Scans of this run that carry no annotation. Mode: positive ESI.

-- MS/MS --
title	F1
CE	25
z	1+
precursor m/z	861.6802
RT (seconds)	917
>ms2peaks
689.5306  999, 184.0736  495, 631.4918  448
405.2982  420, 419.3142  343, 559.4720  343
645.5046  330, 491.3321  328, 477.3182  297
537.4835  251

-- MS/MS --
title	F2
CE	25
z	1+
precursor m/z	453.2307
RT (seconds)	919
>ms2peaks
102.1283  999, 306.8964  21, 218.0361  20
409.4237  18, 177.1624  16

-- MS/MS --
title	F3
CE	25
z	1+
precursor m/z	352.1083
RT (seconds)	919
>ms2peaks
102.1283  999, 282.1039  52, 301.0701  50
242.7584  50, 163.0228  41

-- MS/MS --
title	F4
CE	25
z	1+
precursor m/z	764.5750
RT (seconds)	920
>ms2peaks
102.1283  999, 179.7851  12, 673.1842  12
166.1581  12, 75.0229  11, 169.1439  11
96.9344  10

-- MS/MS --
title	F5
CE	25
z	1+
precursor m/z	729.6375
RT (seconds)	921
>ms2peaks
729.6370  999, 81.0709  52, 81.0669  28
229.8930  24

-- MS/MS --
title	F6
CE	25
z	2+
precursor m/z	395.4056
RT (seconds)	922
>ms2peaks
395.4054  999, 386.8919  841, 387.3934  253
337.8500  80, 732.7445  55, 97.4835  54
123.0915  37, 565.6299  34, 338.3479  32
161.1073  30

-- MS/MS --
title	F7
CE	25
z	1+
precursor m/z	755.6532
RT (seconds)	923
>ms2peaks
755.6533  999, 184.0729  80, 83.9613  63
209.1808  53, 577.8549  51

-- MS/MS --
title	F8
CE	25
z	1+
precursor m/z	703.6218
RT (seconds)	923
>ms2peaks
703.6241  999, 184.0736  26, 259.7380  26
447.4995  24, 302.0174  24, 89.0603  22

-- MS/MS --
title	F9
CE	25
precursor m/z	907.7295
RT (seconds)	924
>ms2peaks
91.0582  999, 299.0605  852, 527.1908  845
208.2607  779, 491.7633  731, 197.0797  667
468.1348  665, 138.8624  635

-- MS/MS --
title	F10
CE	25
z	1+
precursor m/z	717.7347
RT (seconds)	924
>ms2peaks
593.6345  999, 125.1076  959, 674.6913  91
522.5963  84, 593.5489  80, 530.8857  58
376.2740  54, 561.1719  52, 103.0789  50
582.4551  50

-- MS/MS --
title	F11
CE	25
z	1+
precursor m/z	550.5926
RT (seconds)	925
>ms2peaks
550.5926  999, 298.3098  14

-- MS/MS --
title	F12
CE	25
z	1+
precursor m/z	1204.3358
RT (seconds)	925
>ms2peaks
299.0618  999, 239.0950  861, 355.0700  688
359.0285  619, 225.0430  525, 167.0556  410
300.0624  307, 429.0891  290, 149.0450  282
356.0708  277

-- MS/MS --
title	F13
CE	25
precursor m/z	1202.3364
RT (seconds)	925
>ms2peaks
299.0618  999, 239.0949  810, 355.0699  753
359.0284  708, 225.0430  472, 167.0556  393
429.0889  338, 221.0844  277, 91.0580  259
285.0098  227

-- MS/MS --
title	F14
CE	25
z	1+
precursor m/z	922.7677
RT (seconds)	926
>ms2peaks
393.8027  999, 542.1743  951, 448.4049  935
197.0794  885

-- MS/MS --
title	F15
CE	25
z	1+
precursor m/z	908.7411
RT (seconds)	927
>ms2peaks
197.0807  999, 192.8908  358, 507.1748  319
109.1012  318, 629.1718  303, 81.0708  300
324.7652  289, 491.1122  279, 95.8999  277
448.2178  276

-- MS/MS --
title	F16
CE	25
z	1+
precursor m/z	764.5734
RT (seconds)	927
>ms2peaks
102.1283  999, 758.1151  11, 117.9246  11
718.2112  10

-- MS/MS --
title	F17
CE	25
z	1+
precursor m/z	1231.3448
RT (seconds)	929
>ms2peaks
230.0036  999, 1209.4294  907, 101.0560  749
902.7709  739, 95.9509  690, 441.7795  649
476.5568  619

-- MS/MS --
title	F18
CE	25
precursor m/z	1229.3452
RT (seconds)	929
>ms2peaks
97.4852  999, 97.4782  534, 507.8271  237
214.5681  219, 126.8580  211, 182.7553  203
218.4784  194, 111.5007  192, 236.3780  189

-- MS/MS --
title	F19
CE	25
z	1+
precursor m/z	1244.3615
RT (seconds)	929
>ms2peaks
672.3519  999, 80.9483  923, 1090.5966  788
425.0278  778, 647.2835  777, 424.9620  758
501.0428  738

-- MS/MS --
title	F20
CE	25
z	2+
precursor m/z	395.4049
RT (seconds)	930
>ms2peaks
395.4055  999, 386.8920  894, 387.3936  340
97.4832  110, 337.8505  68, 732.7451  36
354.0982  32, 715.7097  31, 374.6935  30
690.9765  30

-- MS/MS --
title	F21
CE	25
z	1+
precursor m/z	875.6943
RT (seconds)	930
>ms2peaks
703.5483  999, 645.5060  553, 573.4865  375
419.3155  369, 491.3345  309, 719.5411  286
184.0735  243, 829.6813  231, 551.5010  217
659.5182  161

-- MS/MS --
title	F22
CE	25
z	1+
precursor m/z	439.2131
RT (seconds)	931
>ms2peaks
102.1283  999, 88.1128  443, 97.4812  98
136.6713  48, 98.3626  45

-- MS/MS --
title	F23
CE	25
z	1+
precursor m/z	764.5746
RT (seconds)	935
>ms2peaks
102.1283  999, 88.1127  60, 500.5652  12

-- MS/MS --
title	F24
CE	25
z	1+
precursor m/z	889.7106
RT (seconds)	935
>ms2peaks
717.5658  999, 631.4875  634, 733.5540  384
447.3439  376, 673.5349  376, 433.3270  338
559.4664  338, 843.6999  320, 731.5790  250
573.4809  213

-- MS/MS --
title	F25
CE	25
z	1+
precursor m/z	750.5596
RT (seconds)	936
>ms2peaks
88.1127  999, 580.3754  105, 157.1004  31
220.8561  28, 342.8312  27, 184.0740  25

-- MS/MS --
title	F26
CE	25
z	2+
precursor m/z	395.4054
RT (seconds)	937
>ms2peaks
386.8925  999, 395.4053  935, 387.3941  219
97.4812  131, 337.8493  113, 732.7429  55
522.5957  36, 128.2172  30, 132.3734  30
97.1019  29

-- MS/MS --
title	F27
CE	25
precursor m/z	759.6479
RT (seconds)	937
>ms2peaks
759.6487  999, 531.4394  87, 184.0743  84
299.0635  79, 509.4576  69, 517.4252  57
239.0968  42, 527.6962  36, 481.4259  36
123.1175  35

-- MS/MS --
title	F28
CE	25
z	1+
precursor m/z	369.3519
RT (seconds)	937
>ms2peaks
369.3508  999, 147.1171  252, 161.1328  213
152.8655  146, 192.1365  132, 93.9233  131
127.9696  125, 174.9050  118, 91.8936  116

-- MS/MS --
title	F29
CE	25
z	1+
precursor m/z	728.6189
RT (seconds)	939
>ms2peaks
195.0997  999, 563.4445  630, 83.0110  509
213.9911  309, 160.1071  272, 79.9234  260

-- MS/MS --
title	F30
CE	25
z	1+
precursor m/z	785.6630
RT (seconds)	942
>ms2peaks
785.6627  999, 557.4548  40, 95.0861  39
184.0740  39, 509.4553  39, 543.4413  38
529.4265  37, 531.4421  34, 535.4727  27
109.1015  24

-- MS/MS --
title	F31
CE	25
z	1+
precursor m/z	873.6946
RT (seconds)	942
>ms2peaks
873.6962  999, 184.0740  105, 523.4726  83
645.4805  82, 97.0769  59, 545.4537  54
351.2280  53, 135.0100  51, 179.9667  43
164.2056  43

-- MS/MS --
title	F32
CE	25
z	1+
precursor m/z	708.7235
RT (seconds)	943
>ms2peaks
690.7116  999, 312.3255  178, 340.3564  109
580.3983  96, 708.7241  94, 580.4723  93
368.3872  81, 672.6970  76, 534.7800  76
551.3265  71

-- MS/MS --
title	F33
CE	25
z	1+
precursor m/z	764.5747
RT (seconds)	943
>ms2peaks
102.1282  999, 510.4415  11

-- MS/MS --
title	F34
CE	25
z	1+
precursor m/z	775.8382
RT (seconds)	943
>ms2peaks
775.8392  999, 254.2479  288, 522.5977  221
193.9642  12, 184.0737  6

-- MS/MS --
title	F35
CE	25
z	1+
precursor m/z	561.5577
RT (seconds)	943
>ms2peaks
561.5583  999, 449.8026  11, 532.7251  9
102.0863  8, 202.0469  8

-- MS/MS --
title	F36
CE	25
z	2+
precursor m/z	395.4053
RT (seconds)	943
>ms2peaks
395.4060  999, 386.8921  982, 387.3938  368
97.4846  113, 337.8487  100, 732.7455  73
386.9411  66, 262.9899  43, 325.0332  39
172.1861  39

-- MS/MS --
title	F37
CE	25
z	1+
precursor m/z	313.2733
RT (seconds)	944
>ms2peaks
313.2728  999, 95.0861  312, 271.2282  286
83.0864  218, 259.7412  198

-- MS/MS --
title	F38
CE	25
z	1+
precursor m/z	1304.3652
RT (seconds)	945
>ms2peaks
932.5058  999, 766.8417  969, 710.6643  950
1138.6478  943, 685.7517  865, 549.8843  777
78.9533  656

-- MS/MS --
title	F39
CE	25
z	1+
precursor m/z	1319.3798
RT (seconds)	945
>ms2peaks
230.2751  999, 498.3873  958, 743.2703  816
122.8591  815, 630.3226  799, 138.8592  787
427.0306  784, 727.9856  775, 393.8718  733

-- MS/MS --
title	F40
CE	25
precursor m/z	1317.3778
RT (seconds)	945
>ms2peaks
97.4815  999, 99.3083  609, 345.8265  540
197.2050  531, 241.7875  522, 125.7039  508
249.3180  500, 80.1912  460, 77.1535  459

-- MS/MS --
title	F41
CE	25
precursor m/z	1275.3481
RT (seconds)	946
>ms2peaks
299.0619  999, 239.0950  994, 355.0701  925
359.0284  728, 225.0429  531, 167.0556  468
91.0581  375, 429.0905  307, 285.0099  236
221.0843  207

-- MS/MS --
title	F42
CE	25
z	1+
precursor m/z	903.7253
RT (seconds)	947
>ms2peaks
184.0732  999, 731.5784  663, 903.7197  656
745.5926  447, 645.5038  415, 573.4833  328
857.7106  321, 461.3617  306, 519.3648  253
659.5229  236

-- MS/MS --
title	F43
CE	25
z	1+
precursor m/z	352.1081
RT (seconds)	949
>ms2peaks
102.1282  999, 230.2476  40, 157.0933  30
86.9278  28

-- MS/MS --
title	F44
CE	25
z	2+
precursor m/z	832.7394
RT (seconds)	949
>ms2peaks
561.4875  999, 547.4738  510, 535.4702  447
355.0697  375, 575.5023  365, 533.4552  344
587.4991  289, 95.0858  249, 573.4850  219
580.3356  194

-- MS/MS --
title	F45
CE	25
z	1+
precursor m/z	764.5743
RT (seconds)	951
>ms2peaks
102.1283  999, 643.0258  14, 456.1885  14
187.0707  13, 195.8151  12

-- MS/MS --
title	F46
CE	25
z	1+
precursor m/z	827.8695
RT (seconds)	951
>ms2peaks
827.8707  999, 306.2793  273, 522.5983  212
91.9859  57, 91.9794  16, 306.2440  13
310.3109  12, 522.5189  9, 626.0380  7
765.3067  7

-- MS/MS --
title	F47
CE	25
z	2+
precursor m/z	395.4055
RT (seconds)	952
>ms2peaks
395.4055  999, 386.8925  987, 387.3938  296
97.4802  116, 337.8500  104, 732.7432  69
97.4870  43, 715.7216  42, 338.3558  37
522.5990  36

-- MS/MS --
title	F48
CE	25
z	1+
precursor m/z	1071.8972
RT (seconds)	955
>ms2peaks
1071.8975  999, 119.1006  54, 119.0911  18
267.9789  10, 294.9534  6, 1047.0358  5
998.1185  5, 1008.4526  5

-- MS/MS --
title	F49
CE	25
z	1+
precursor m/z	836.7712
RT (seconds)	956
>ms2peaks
464.2144  999, 599.2682  948, 466.0706  922
184.0733  889, 171.2119  856, 833.8983  779
91.0581  736

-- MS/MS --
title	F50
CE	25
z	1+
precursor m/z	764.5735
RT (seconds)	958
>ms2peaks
102.1283  999, 97.4788  24, 97.4854  22
112.3886  12, 368.0949  11, 199.4898  11
101.6994  10, 165.6168  10

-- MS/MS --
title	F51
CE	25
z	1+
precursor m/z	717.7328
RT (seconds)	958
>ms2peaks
125.1076  999, 593.6346  989, 717.7318  259
293.3032  244, 292.2986  234, 320.3316  198
321.3360  122, 674.6856  66, 311.3112  61
314.0327  60

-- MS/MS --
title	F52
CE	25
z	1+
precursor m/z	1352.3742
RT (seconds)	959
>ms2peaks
239.0951  999, 299.0620  962, 355.0702  807
359.0287  589, 225.0431  558, 167.0556  428
356.0709  308, 429.0891  303, 221.0845  299
300.0626  269

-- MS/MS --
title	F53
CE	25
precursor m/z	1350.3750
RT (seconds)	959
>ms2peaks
299.0619  999, 239.0950  982, 355.0700  957
359.0285  711, 225.0430  558, 167.0556  405
429.0890  367, 221.0845  290, 91.0580  247
285.0098  236

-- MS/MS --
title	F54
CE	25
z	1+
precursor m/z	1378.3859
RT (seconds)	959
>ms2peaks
577.5159  999, 230.0075  983, 1005.8767  921
636.4025  872, 549.4872  800, 389.2086  755
491.6637  726, 660.6372  722, 161.8731  683

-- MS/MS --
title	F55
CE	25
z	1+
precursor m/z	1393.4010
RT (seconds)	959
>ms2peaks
1038.6932  999, 814.0035  957, 225.9233  923
391.1157  915, 81.0707  789

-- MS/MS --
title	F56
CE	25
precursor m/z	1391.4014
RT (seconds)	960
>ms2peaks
230.1144  999, 269.1922  766, 555.3169  763
250.2693  724, 242.3079  693, 371.8498  683
129.9231  645, 143.9480  627

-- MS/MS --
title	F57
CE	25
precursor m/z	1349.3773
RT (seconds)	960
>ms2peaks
299.0618  999, 239.0950  963, 355.0700  854
359.0284  635, 225.0430  524, 167.0557  431
429.0889  404, 91.0580  330, 221.0839  264
285.0095  206

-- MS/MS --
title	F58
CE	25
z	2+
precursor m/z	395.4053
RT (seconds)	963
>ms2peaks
386.8922  999, 395.4054  896, 387.3934  248
337.8494  96, 522.5960  43, 97.4839  34
338.3522  34, 114.6887  25, 75.8853  25
295.5673  24

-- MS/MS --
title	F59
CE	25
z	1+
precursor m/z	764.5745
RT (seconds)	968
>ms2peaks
102.1283  999, 500.3921  14, 676.0759  14
546.2634  12, 300.7964  11, 196.1662  10
211.2224  10, 524.3091  10

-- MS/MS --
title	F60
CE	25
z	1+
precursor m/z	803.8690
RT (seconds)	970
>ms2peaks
803.8694  999, 282.2793  305, 522.5977  243

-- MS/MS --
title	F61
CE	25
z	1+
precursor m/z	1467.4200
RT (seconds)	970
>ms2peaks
274.9684  999, 1413.7286  348, 635.5338  262
179.9091  237, 430.2030  236, 115.0677  218
171.9659  213

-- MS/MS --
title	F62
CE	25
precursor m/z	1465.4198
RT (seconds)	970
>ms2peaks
577.5188  999, 554.6658  768, 274.9695  705
452.2003  681, 537.7679  624, 346.7471  620
429.4497  618, 105.0576  615, 421.4117  592
186.8721  540

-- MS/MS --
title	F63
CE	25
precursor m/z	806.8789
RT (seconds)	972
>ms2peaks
806.8792  999, 283.2817  90, 282.2799  73
284.2876  65, 524.6041  63, 525.6083  56
523.6045  52, 785.9343  26, 125.1073  24
172.7941  18

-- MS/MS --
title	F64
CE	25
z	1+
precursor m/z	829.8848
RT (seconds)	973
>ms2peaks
829.8848  999, 308.2949  298, 522.5979  227
570.5479  125, 523.4724  46, 225.2210  16
95.0862  15, 109.1018  10, 81.0706  9
272.2964  7

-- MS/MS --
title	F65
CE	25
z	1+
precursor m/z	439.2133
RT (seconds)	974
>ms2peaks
102.1282  999, 88.1127  414, 97.4833  87
90.7899  55, 323.1634  48, 192.3608  47
120.4330  46, 336.5393  46, 93.3202  44
94.8347  43

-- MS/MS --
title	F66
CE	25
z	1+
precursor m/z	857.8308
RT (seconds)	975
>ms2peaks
97.1017  999, 222.1225  920, 304.7986  914
99.0292  897, 428.2239  889, 123.1415  810

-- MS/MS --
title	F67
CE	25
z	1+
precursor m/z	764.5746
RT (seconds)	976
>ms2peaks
102.1283  999, 580.4088  18, 580.3339  17
123.0333  16, 628.1185  14, 175.8940  13

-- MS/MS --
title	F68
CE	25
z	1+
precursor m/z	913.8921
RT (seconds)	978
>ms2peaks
102.1283  999, 85.1019  85

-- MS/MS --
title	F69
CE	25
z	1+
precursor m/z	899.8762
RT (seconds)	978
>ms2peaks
88.1127  999, 578.5231  29, 81.0706  27
95.0859  25, 580.5365  20, 577.5203  19
109.1017  16, 601.5186  14, 579.5323  14
313.2737  14

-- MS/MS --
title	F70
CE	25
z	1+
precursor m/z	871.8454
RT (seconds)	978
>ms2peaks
466.4838  999, 803.7023  330, 231.0074  196
425.6952  192, 123.1025  191, 288.2972  180
148.8466  162

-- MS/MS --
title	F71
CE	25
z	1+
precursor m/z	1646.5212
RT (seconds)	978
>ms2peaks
834.7540  999, 835.7575  972, 592.5298  127
593.5330  70, 570.5462  68, 92.8624  53
92.7509  52, 545.4539  47, 571.5494  40
97.4837  21

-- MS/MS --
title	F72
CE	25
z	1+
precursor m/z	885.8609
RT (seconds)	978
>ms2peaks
80.9486  999, 827.7119  607, 611.1761  69
730.5241  67, 137.0296  65, 596.4893  60
439.7696  59

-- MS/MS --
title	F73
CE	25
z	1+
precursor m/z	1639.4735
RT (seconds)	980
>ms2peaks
834.7551  999, 827.7101  901, 97.4808  247
592.5273  134, 570.5411  89, 571.4691  84
92.7507  69, 91.9679  59, 545.4507  58
722.6982  57

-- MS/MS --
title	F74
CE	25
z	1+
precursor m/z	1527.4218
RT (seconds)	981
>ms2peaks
97.4802  999, 97.4869  182, 230.4292  155
1272.1591  135, 133.7833  131, 205.9941  130
392.6920  126, 230.4091  123, 639.3918  112
80.1633  109

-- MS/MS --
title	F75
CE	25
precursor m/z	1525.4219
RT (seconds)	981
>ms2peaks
97.4855  999, 903.4464  703, 97.4788  694
904.4446  599, 905.4658  536, 1081.4037  429
668.6761  367, 447.0831  361, 778.5279  328
230.3409  321

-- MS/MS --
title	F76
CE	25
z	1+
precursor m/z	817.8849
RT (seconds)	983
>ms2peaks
817.8831  999, 296.2949  237, 522.5977  221
90.8764  57, 184.0733  14, 90.8702  14
508.5778  13, 282.2792  11, 548.6135  11
638.7516  9

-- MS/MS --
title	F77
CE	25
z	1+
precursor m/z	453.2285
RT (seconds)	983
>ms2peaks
102.1283  999, 97.4819  111, 153.0317  17
182.0864  16, 82.1566  16

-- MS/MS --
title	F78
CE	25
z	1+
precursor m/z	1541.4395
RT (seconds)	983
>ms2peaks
97.4813  999, 1056.8405  905, 731.1190  886
120.4910  829, 245.3648  820, 232.8359  802
116.5448  784, 257.8720  772, 133.4617  757
78.2153  710

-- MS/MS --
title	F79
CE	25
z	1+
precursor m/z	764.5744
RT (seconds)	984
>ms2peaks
102.1283  999, 746.7679  39, 396.4206  12
492.4647  12, 147.9176  11

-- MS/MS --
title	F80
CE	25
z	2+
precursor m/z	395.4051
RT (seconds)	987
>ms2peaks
395.4056  999, 386.8921  935, 387.3942  360
337.8493  135, 97.4842  75, 732.7394  64
142.4291  35, 75.0290  33, 487.4748  33
430.9398  33

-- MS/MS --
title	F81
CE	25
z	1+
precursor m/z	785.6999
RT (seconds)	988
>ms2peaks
785.6988  999, 184.0732  42, 751.9051  30
85.1017  28, 98.8560  25

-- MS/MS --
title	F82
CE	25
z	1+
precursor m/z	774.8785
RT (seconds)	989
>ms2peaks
774.8802  999, 184.0744  77, 86.0975  55
86.0928  28, 262.8950  23, 83.0695  23
248.1245  22

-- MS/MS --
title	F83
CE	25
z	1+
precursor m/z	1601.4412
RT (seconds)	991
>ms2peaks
97.4826  999, 788.8525  268, 776.0618  212
190.9212  190, 422.9928  182, 128.0504  180
78.5561  170, 78.1824  167, 91.4611  164
99.0912  159

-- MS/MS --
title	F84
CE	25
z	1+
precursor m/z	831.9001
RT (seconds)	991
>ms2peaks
831.9004  999, 310.3104  296, 522.5975  235
548.6163  7

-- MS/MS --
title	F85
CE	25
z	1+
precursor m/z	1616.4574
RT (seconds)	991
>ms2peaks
580.3951  999, 97.4814  667, 580.3120  559
97.7972  527, 650.1724  398, 77.7952  386

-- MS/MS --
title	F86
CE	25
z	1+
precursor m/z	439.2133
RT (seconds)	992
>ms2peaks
102.1283  999, 88.1126  379, 89.0603  70
145.8864  45

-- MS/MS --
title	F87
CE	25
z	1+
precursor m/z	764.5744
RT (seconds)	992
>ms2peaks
102.1283  999, 746.7578  14, 366.8306  13
659.5616  12, 700.7579  12, 620.0445  12
319.0364  11

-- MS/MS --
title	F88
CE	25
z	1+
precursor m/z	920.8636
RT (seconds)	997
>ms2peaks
88.1127  999

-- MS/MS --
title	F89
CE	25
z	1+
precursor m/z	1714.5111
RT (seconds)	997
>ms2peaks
882.7600  999, 881.7567  967, 855.7416  654
856.7437  600, 908.7779  222, 907.7706  207
599.5024  177, 577.5190  104, 600.5026  81
625.5175  73

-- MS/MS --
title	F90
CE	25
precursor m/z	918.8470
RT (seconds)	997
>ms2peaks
81.0708  999, 184.0726  773, 97.9881  750
503.4220  744, 382.6613  727, 84.0985  656
147.1746  656, 83.1098  607

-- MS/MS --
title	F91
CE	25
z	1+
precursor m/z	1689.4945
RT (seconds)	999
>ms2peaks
856.7448  999, 855.7425  885, 881.7563  639
882.7606  632, 97.4834  274, 830.7273  221
829.7148  202, 577.5184  110, 574.4861  84
573.4841  82

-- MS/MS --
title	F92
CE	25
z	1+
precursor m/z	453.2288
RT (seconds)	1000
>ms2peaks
102.1283  999, 97.4801  72, 97.4869  28
381.7189  17, 77.7631  17, 88.4715  16
98.6323  14

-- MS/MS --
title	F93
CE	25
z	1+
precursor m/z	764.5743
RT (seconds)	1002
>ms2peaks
102.1282  999, 738.4964  15, 453.6588  14
516.4073  13, 502.4246  13, 210.2476  12
90.0113  12, 142.8559  11, 161.8133  11

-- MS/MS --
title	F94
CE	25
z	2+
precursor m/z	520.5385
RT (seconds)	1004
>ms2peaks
520.5383  999, 512.0256  541, 499.0166  380
512.5298  235, 282.3160  190, 758.7614  146
499.5218  144, 379.8844  79, 983.0051  35
522.5999  32

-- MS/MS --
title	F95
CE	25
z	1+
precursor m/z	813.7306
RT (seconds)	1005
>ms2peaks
813.7306  999, 85.1019  22, 537.5275  8
509.4949  8, 184.0735  8, 585.5238  7
99.1172  6

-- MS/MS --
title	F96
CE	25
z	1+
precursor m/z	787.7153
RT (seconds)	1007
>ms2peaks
787.7134  999, 184.0739  280, 446.7243  52
76.0695  50, 648.9869  47, 106.1087  45
284.7586  45, 171.8841  44, 654.4362  43
268.2715  43

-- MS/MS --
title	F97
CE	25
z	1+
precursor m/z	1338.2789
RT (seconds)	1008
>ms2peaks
680.6335  999, 312.2890  227, 681.6378  35
369.3515  25, 679.6309  23, 170.1623  13
311.2824  11

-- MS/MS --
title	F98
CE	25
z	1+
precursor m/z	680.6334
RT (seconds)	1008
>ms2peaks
680.6342  999, 312.2894  500, 369.3512  58
161.1332  24, 147.1172  22, 109.1016  20
135.1175  18, 312.2521  16, 149.1332  16
95.0864  15

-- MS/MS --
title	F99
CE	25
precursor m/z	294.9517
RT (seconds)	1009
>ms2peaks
294.9513  999, 141.1270  112, 111.0648  98
75.9876  92

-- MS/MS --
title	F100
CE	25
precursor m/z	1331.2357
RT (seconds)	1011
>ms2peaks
673.5886  999, 680.6332  886, 312.2891  323
305.2450  247, 260.0542  111, 174.1841  100
109.8986  87, 276.2993  87, 222.0534  87
110.9931  83

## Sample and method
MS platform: Thermo Q Exactive Orbitrap
Method: positive ion mode
Run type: pooled QC
Run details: material: Renal cancer cells (RCC4); chromatography: Reversed phase; ACQUITY UPLC CSH C18 (150 x 2.1mm,1.7um); sample source: Renal cancer cells (RCC4) Factor Value[Ion
Dataset: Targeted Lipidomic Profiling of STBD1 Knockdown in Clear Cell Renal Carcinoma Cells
